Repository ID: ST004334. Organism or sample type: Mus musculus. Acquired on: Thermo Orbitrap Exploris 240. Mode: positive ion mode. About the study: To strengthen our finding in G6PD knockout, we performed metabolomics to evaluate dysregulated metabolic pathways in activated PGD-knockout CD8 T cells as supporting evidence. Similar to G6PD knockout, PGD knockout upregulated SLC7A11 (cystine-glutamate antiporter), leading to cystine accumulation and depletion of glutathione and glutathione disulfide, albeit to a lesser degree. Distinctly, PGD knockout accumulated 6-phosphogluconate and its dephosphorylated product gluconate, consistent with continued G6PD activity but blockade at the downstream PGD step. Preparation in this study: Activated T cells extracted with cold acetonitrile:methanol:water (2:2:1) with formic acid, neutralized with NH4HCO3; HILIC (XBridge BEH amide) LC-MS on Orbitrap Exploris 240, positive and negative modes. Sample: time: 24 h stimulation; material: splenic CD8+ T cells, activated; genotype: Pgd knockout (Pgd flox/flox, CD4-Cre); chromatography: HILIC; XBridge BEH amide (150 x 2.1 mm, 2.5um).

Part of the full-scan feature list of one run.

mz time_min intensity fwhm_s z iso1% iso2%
247.140 12.70 4.3e5 19 1 10 -
188.035 12.70 3.1e5 24 1 5 -
245.149 12.70 2.0e5 16 1 11 -
176.029 12.70 1.1e5 30 - - -
204.009 12.70 5.2e4 24 - - -
166.053 12.72 5.9e5 26 1 6 5
196.064 12.72 9.2e4 23 - - -
304.175 12.72 5.5e4 68 - - -
152.070 12.72 3.6e4 56 - - -
251.185 12.74 4.8e4 68 - - -
207.159 12.74 4.2e4 65 - - -
133.074 12.76 6.2e5 13 1 5 -
154.059 12.76 5.5e5 13 1 5 -
170.033 12.76 2.2e5 12 - - -
136.048 12.76 1.9e5 13 - - -
235.025 12.76 1.3e5 13 - - -
176.041 12.76 1.0e5 11 - - -
237.023 12.76 6.9e4 13 - - -
285.128 12.76 5.6e4 8 - - -
295.099 12.76 5.6e4 13 - - -
250.941 12.76 5.4e4 38 - - -
190.130 12.76 4.5e4 9 - - -
307.099 12.76 4.3e4 14 - - -
191.125 12.76 3.5e4 11 - - -
227.660 12.78 1.4e5 13 - - -
190.144 12.78 7.6e4 52 - - -
372.099 12.78 4.9e4 12 - - -
285.117 12.78 4.7e4 12 - - -
221.897 12.78 4.6e4 40 - - -
165.965 12.78 3.7e4 47 - - -
210.017 12.78 3.4e4 20 - - -
506.278 12.81 7.7e4 56 1 36 -
163.968 12.81 5.7e4 48 - - -
158.154 12.81 4.1e4 55 - - -
203.139 12.83 4.4e5 4 - - -
178.086 12.83 4.1e5 12 1 8 -
188.103 12.83 2.0e5 11 - - -
324.183 12.83 8.6e4 182 - - -
186.149 12.83 4.9e4 15 - - -
198.093 12.83 4.4e4 22 - - -
248.006 12.83 4.3e4 24 - - -
210.899 12.83 4.2e4 40 - - -
200.996 12.83 3.9e4 45 - - -
180.003 12.83 3.7e4 31 - - -
262.134 12.83 3.5e4 51 - - -
269.026 12.85 1.7e5 14 - - -
204.098 12.85 1.4e5 7 - - -
174.160 12.85 1.4e5 166 - - -
213.064 12.85 1.3e5 23 - - -
317.069 12.85 7.0e4 23 - - -
305.069 12.85 6.8e4 26 - - -
291.008 12.85 5.6e4 12 - - -
173.092 12.85 5.5e4 19 - - -
188.007 12.85 5.0e4 77 - - -
301.205 12.88 2.1e5 71 - - -
600.283 12.88 9.8e4 17 1 24 -
430.161 12.88 8.5e4 11 - - -
389.257 12.88 5.2e4 71 - - -
476.306 12.88 4.3e4 66 - - -
582.272 12.88 3.5e4 14 - - -
197.090 12.90 6.4e5 22 - - -
276.144 12.90 4.9e5 7 1 12 -
162.107 12.90 2.5e5 11 - - -
158.118 12.90 2.3e5 11 1 10 -
432.280 12.90 1.0e5 70 - - -
199.001 12.90 9.8e4 99 - - -
263.038 12.90 6.8e4 11 - - -
223.045 12.90 6.7e4 14 - - -
297.022 12.90 5.5e4 10 - - -
375.098 12.90 4.1e4 15 - - -
216.022 12.90 4.1e4 14 - - -
349.183 12.90 3.7e4 30 - - -
152.070 12.90 3.6e4 25 - - -
233.078 12.90 3.6e4 56 - - -
406.071 12.92 2.5e5 8 1 15 9
122.081 12.92 2.2e5 11 - - -
189.087 12.92 1.6e5 7 - - -
281.048 12.92 1.6e5 11 - - -
212.149 12.92 1.4e5 52 - - -
305.157 12.92 1.4e5 58 - - -
216.084 12.92 7.7e4 12 - - -
294.173 12.92 7.2e4 55 - - -
428.053 12.92 6.8e4 7 - - -
128.954 12.92 6.6e4 11 - - -
310.168 12.92 6.6e4 86 - - -
181.028 12.92 6.4e4 42 - - -
252.939 12.92 5.1e4 39 - - -
188.176 12.92 5.0e4 43 - - -
450.035 12.92 4.8e4 5 - - -
476.092 12.92 4.5e4 11 - - -
204.159 12.92 4.4e4 12 - - -
212.897 12.92 3.6e4 41 - - -
199.048 12.94 4.5e5 8 - - -
454.110 12.94 1.9e5 16 1 17 -
178.993 12.94 1.9e5 7 - - -
190.118 12.94 1.5e5 11 - - -
287.110 12.94 1.3e5 7 - - -
257.179 12.94 1.1e5 65 - - -
205.056 12.94 9.0e4 7 - - -
157.975 12.94 7.1e4 27 - - -
184.181 12.94 6.0e4 52 - - -
309.092 12.94 5.9e4 5 - - -
291.640 12.94 5.4e4 17 - - -
184.094 12.94 5.2e4 5 - - -
195.117 12.94 4.3e4 45 - - -
302.160 12.94 3.9e4 7 - - -
186.112 12.94 3.8e4 23 - - -
147.076 12.97 6.6e5 5 - - -
163.110 12.97 2.0e5 9 - - -
172.133 12.97 4.8e4 11 - - -
169.097 12.97 4.5e4 92 - - -
218.108 12.97 4.0e4 55 - - -
266.105 12.97 3.5e4 15 - - -
162.118 12.99 3.1e5 9 - - -
388.254 12.99 2.9e5 73 - - -
376.993 12.99 1.9e5 5 - - -
378.990 12.99 1.1e5 5 - - -
392.193 12.99 9.3e4 8 - - -
234.170 12.99 7.2e4 47 - - -
333.006 12.99 7.0e4 9 - - -
164.092 12.99 6.8e4 10 - - -
196.154 12.99 5.9e4 43 - - -
198.124 12.99 5.2e4 9 - - -
248.113 12.99 5.1e4 7 - - -
395.195 12.99 4.4e4 15 - - -
382.200 12.99 3.6e4 11 - - -
422.195 12.99 3.4e4 36 - - -
192.024 13.01 1.3e5 6 - - -
227.658 13.01 1.0e5 9 - - -
349.008 13.01 8.9e4 9 - - -
380.989 13.01 7.0e4 5 - - -
307.161 13.01 5.6e4 6 - - -
360.075 13.01 4.4e4 10 - - -
185.103 13.01 4.2e4 8 - - -
144.102 13.03 6.3e5 8 1 6 -
502.064 13.03 3.4e5 5 - - -
501.080 13.03 2.1e5 6 - - -
504.061 13.03 1.6e5 4 - - -
147.072 13.03 1.6e5 6 - - -
147.070 13.03 1.5e5 6 - - -
506.060 13.03 1.1e5 4 - - -
503.078 13.03 1.0e5 6 - - -
130.045 13.03 9.6e4 9 - - -
505.076 13.03 8.4e4 5 - - -
147.069 13.03 7.1e4 14 - - -
339.077 13.03 6.4e4 6 - - -
648.134 13.03 5.5e4 5 - - -
647.150 13.03 4.8e4 5 - - -
130.044 13.03 4.4e4 8 - - -
126.103 13.03 3.6e4 14 - - -
350.015 13.05 4.9e5 13 1 11 -
147.079 13.05 3.9e5 13 - - -
275.135 13.05 1.6e5 10 - - -
191.980 13.05 7.7e4 11 - - -
316.111 13.05 6.3e4 9 - - -
497.069 13.05 5.8e4 9 - - -
317.095 13.05 4.7e4 6 - - -
279.012 13.05 4.1e4 14 - - -
333.086 13.05 3.7e4 31 - - -
264.001 13.07 1.7e5 6 - - -
350.049 13.07 1.0e5 6 - - -
294.129 13.07 8.8e4 9 - - -
351.033 13.07 8.7e4 6 - - -
149.057 13.07 7.4e4 8 - - -
295.113 13.07 6.8e4 9 - - -
810.133 13.07 6.2e4 6 - - -
268.995 13.07 5.9e4 6 - - -
265.997 13.07 5.5e4 6 - - -
355.043 13.07 4.5e4 6 - - -
497.102 13.07 4.4e4 6 - - -
353.029 13.07 3.9e4 6 - - -
230.051 13.07 3.6e4 6 - - -
236.009 13.07 3.5e4 16 - - -
354.059 13.07 3.4e4 8 - - -
168.077 13.09 1.0e5 19 - - -
263.017 13.09 8.9e4 9 - - -
219.134 13.09 6.7e4 12 - - -
208.998 13.09 5.1e4 14 - - -
245.006 13.09 4.9e4 6 - - -
349.065 13.09 4.4e4 12 - - -
265.013 13.09 4.0e4 9 - - -
496.118 13.09 3.6e4 6 - - -
352.045 13.09 3.5e4 5 - - -
293.145 13.11 5.7e5 12 1 13 -
151.048 13.11 5.2e5 14 1 5 -
152.032 13.11 4.5e5 14 1 5 -
262.128 13.11 1.9e5 6 - - -
337.109 13.11 1.2e5 14 - - -
335.049 13.11 7.0e4 12 - - -
477.161 13.11 3.4e4 6 - - -
315.127 13.14 3.8e5 12 1 12 -
185.032 13.14 2.6e5 17 - - -
191.040 13.14 2.1e5 18 - - -
205.129 13.14 1.9e5 16 - - -
227.660 13.14 1.4e5 24 - - -
175.071 13.14 1.2e5 6 - - -
276.144 13.14 1.2e5 8 - - -
496.084 13.14 5.1e4 10 - - -
197.127 13.14 4.8e4 48 - - -
461.197 13.14 3.9e4 6 - - -
279.130 13.14 3.7e4 10 - - -
147.082 13.16 1.5e5 7 - - -
337.017 13.16 7.6e4 5 - - -
364.128 13.16 6.1e4 5 - - -
323.094 13.16 5.3e4 11 - - -
495.134 13.16 5.0e4 10 - - -
160.108 13.16 4.2e4 8 - - -
148.073 13.18 2.0e5 13 - - -
345.231 13.18 1.3e5 71 - - -
371.047 13.18 6.2e4 10 - - -
264.996 13.18 5.7e4 8 - - -
147.085 13.18 5.5e4 14 - - -
221.990 13.18 5.1e4 12 - - -
482.102 13.18 4.7e4 8 - - -
442.147 13.20 2.4e5 7 1 20 -
336.033 13.20 2.4e5 8 1 10 39
295.007 13.20 2.2e5 11 1 6 36
469.071 13.20 7.6e4 8 - - -
301.112 13.20 7.2e4 12 - - -
206.991 13.20 5.5e4 19 - - -
464.129 13.20 5.3e4 7 - - -
357.031 13.20 4.6e4 9 - - -
481.119 13.20 4.5e4 10 - - -
470.147 13.20 3.5e4 7 - - -
322.018 13.23 1.7e5 10 - - -
187.001 13.23 1.6e5 16 - - -
204.111 13.23 1.4e5 8 - - -
162.076 13.23 1.3e5 8 - - -
298.052 13.23 7.9e4 8 - - -
324.077 13.23 7.4e4 8 - - -
273.108 13.23 6.4e4 8 - - -
324.013 13.23 5.5e4 10 - - -
188.996 13.23 5.5e4 17 - - -
346.059 13.23 5.5e4 8 - - -
299.135 13.23 5.1e4 6 - - -
175.119 13.23 4.9e4 10 - - -
314.146 13.23 4.7e4 6 - - -
254.980 13.23 4.2e4 10 - - -
812.360 13.23 4.1e4 6 2 81 -
328.233 13.23 4.0e4 39 - - -
323.002 13.25 5.4e5 10 1 8 36
155.043 13.25 3.6e5 11 - - -
230.991 13.25 3.1e5 17 1 6 38
261.131 13.25 3.0e5 158 - - -
249.001 13.25 2.2e5 19 1 6 40
147.073 13.25 2.0e5 7 - - -
178.008 13.25 1.6e5 7 - - -
245.113 13.25 1.4e5 6 - - -
344.984 13.25 1.0e5 8 - - -
177.024 13.25 1.0e5 12 - - -
302.134 13.25 7.4e4 7 - - -
428.044 13.25 6.9e4 8 - - -
456.039 13.25 6.1e4 7 - - -
358.015 13.25 5.4e4 8 - - -
634.743 13.25 4.9e4 10 2 65 -
344.000 13.25 4.8e4 7 - - -
625.738 13.25 4.8e4 10 2 78 -
297.202 13.25 4.1e4 42 - - -
346.979 13.25 4.1e4 7 - - -
455.055 13.25 4.0e4 8 - - -
171.016 13.25 3.6e4 7 - - -
190.118 13.27 1.8e5 7 - - -
284.207 13.27 1.6e5 37 1 16 -
148.042 13.27 1.4e5 8 - - -
345.084 13.27 1.0e5 6 - - -
253.978 13.27 9.2e4 17 - - -
217.154 13.27 7.5e4 7 - - -
323.102 13.27 6.8e4 9 - - -
271.967 13.27 6.2e4 11 - - -
625.115 13.27 5.9e4 6 - - -
380.989 13.27 5.5e4 20 - - -
261.101 13.27 4.9e4 6 - - -
195.118 13.27 3.6e4 14 - - -
326.995 13.27 3.5e4 19 - - -
608.088 13.30 4.2e5 6 1 33 -
306.075 13.30 3.2e5 8 1 11 -
177.033 13.30 1.7e5 6 - - -
610.095 13.30 1.5e5 6 1 25 -
267.082 13.30 4.9e4 8 - - -
346.020 13.32 1.9e5 12 1 11 -
156.027 13.32 1.7e5 12 - - -
156.102 13.32 1.5e5 9 - - -
420.969 13.32 8.1e4 6 - - -
261.144 13.32 7.8e4 5 - - -
128.032 13.32 4.0e4 8 - - -
868.368 13.32 3.5e4 7 2 71 -
133.028 13.34 3.0e5 4 - - -
137.983 13.34 2.5e5 6 - - -
287.932 13.34 2.0e5 6 - - -
304.958 13.34 1.3e5 6 - - -
252.977 13.34 1.0e5 5 - - -
348.070 13.34 8.6e4 9 1 17 -
876.882 13.34 8.6e4 9 2 79 -
289.927 13.34 7.6e4 6 - - -
402.926 13.34 7.3e4 6 - - -
328.958 13.34 5.6e4 5 - - -
306.954 13.34 5.5e4 6 - - -
218.974 13.34 4.2e4 5 - - -
159.076 13.36 5.5e5 4 - - -
318.077 13.36 3.3e5 5 - - -
121.966 13.36 3.0e5 79 - - -
123.964 13.36 1.2e5 86 - - -
249.039 13.36 5.9e4 5 - - -
120.956 13.36 5.6e4 5 - - -
368.988 13.36 5.0e4 5 - - -
191.066 13.36 4.4e4 6 - - -
205.082 13.36 4.2e4 11 - - -
202.997 13.36 3.6e4 5 - - -
241.155 13.38 4.4e5 9 1 13 -
173.021 13.38 1.7e5 8 - - -
198.052 13.38 1.3e5 6 - - -
440.061 13.38 7.7e4 8 - - -
162.008 13.38 7.0e4 27 - - -
166.086 13.38 5.7e4 12 - - -
262.103 13.38 4.5e4 7 - - -
171.005 13.38 4.4e4 6 - - -
252.144 13.38 4.1e4 9 - - -
422.050 13.38 3.8e4 6 - - -
149.013 13.38 3.4e4 11 - - -
362.084 13.40 5.6e5 6 1 6 -
240.180 13.40 3.6e5 30 - - -
360.124 13.40 3.5e5 6 1 13 -
259.109 13.40 1.8e5 6 - - -
227.660 13.40 1.8e5 6 - - -
224.131 13.40 1.5e5 21 - - -
361.087 13.40 1.4e5 6 - - -
125.000 13.40 1.3e5 5 - - -
342.113 13.40 1.2e5 9 - - -
404.130 13.40 9.7e4 5 - - -
142.939 13.40 9.2e4 9 - - -
171.088 13.40 8.8e4 8 - - -
386.120 13.40 8.6e4 11 - - -
378.059 13.40 8.5e4 5 - - -
184.073 13.40 7.1e4 6 - - -
124.024 13.40 6.3e4 34 - - -
182.084 13.40 5.5e4 8 - - -
145.986 13.40 5.2e4 24 - - -
310.113 13.40 4.7e4 5 - - -
238.045 13.40 4.6e4 8 - - -
250.941 13.40 4.6e4 20 - - -
160.045 13.40 4.4e4 8 - - -
164.007 13.40 4.2e4 12 - - -
231.097 13.40 4.0e4 9 - - -
284.107 13.40 4.0e4 6 - - -
124.999 13.40 3.8e4 8 - - -
253.176 13.40 3.6e4 10 - - -
262.887 13.40 3.5e4 8 - - -
414.065 13.40 3.4e4 8 - - -
584.089 13.42 4.7e5 7 1 31 -
276.119 13.42 3.4e5 7 1 10 -
429.012 13.42 2.0e5 7 - - -
212.043 13.42 2.0e5 6 - - -
586.095 13.42 1.8e5 7 - - -
189.123 13.42 1.5e5 7 - - -
360.150 13.42 1.3e5 10 - - -
200.023 13.42 1.3e5 49 - - -
184.045 13.42 1.1e5 51 - - -
165.051 13.42 1.1e5 34 - - -
316.163 13.42 1.0e5 6 - - -
135.101 13.42 1.0e5 11 - - -
158.012 13.42 9.6e4 11 - - -
142.035 13.42 8.7e4 29 - - -
196.918 13.42 8.2e4 51 - - -
300.130 13.42 7.5e4 4 - - -
164.092 13.42 5.4e4 7 - - -
455.090 13.42 4.8e4 7 - - -
161.038 13.42 4.8e4 22 - - -
300.645 13.42 4.8e4 11 - - -
325.113 13.42 4.4e4 11 - - -
237.944 13.42 4.1e4 53 - - -
238.147 13.42 4.1e4 10 - - -
252.939 13.42 3.9e4 21 - - -
296.066 13.42 3.8e4 7 - - -
183.061 13.42 3.8e4 33 - - -
395.195 13.42 3.7e4 13 - - -
256.939 13.42 3.7e4 55 - - -
286.151 13.45 5.6e5 7 1 9 -
391.066 13.45 4.5e5 6 1 11 -
307.973 13.45 2.7e5 25 1 9 37
353.027 13.45 2.6e5 8 - - -
140.002 13.45 2.2e5 63 - - -
464.082 13.45 1.8e5 6 - - -
405.009 13.45 1.5e5 9 1 21 -
390.082 13.45 1.3e5 6 - - -
143.081 13.45 9.9e4 8 - - -
356.076 13.45 8.8e4 8 - - -
375.199 13.45 8.5e4 6 - - -
335.038 13.45 7.6e4 6 - - -
450.994 13.45 7.5e4 6 - - -
589.044 13.45 7.1e4 6 - - -
285.119 13.45 7.0e4 7 - - -
235.092 13.45 6.4e4 6 - - -
473.120 13.45 5.0e4 6 - - -
382.200 13.45 4.6e4 11 - - -
133.097 13.45 4.3e4 9 - - -
170.092 13.47 6.2e5 8 1 5 -
144.066 13.47 4.6e5 8 - - -
178.008 13.47 1.4e5 13 - - -
365.105 13.47 1.0e5 13 - - -
129.102 13.47 5.4e4 8 - - -
